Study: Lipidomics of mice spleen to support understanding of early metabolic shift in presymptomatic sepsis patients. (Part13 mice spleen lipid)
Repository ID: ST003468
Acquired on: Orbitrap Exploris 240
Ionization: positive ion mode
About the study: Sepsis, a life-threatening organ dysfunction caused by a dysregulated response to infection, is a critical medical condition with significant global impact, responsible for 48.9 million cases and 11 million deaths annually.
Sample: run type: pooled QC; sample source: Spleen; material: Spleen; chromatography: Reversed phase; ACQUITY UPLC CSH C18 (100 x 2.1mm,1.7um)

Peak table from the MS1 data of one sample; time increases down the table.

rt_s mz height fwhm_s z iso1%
274 751.619 4.8e6 5 1 44
274 654.210 3.8e6 5 1 64
274 837.199 2.5e6 5 1 70
274 281.051 1.7e6 5 1 19
274 638.179 1.1e6 4 - -
274 301.059 8.5e5 5 - -
274 894.262 8.0e5 3 - -
274 762.216 7.7e5 3 1 57
274 1002.194 7.6e5 10 - -
274 1001.195 7.4e5 9 - -
274 892.263 7.0e5 3 - -
274 268.978 6.4e5 5 - -
274 297.082 5.7e6 5 1 18
274 355.070 5.5e6 5 1 31
274 300.061 1.8e6 4 - -
274 203.086 1.6e6 5 - -
274 373.081 1.4e6 4 1 25
274 823.604 1.1e6 5 - -
274 635.090 1.1e6 4 - -
274 225.043 1.0e6 5 - -
274 614.245 7.7e5 5 - -
274 636.088 7.1e5 5 - -
274 1000.193 6.9e5 10 - -
275 633.092 2.2e6 5 - -
275 639.179 9.0e5 4 - -
275 614.077 8.8e5 5 - -
276 626.180 1.6e6 6 1 51
276 896.165 6.3e5 12 1 77
276 554.442 5.2e6 5 1 38
276 834.273 1.1e6 7 - -
276 835.276 9.9e5 8 1 71
277 778.210 1.7e6 6 1 64
277 658.439 1.2e6 5 1 64
278 806.243 2.0e6 7 1 72
278 490.232 2.3e6 4 1 37
278 653.124 1.2e6 6 1 61
278 783.166 1.1e6 5 1 72
278 799.140 6.5e5 5 1 76
279 743.174 2.7e6 6 1 68
279 820.260 7.6e5 8 1 65
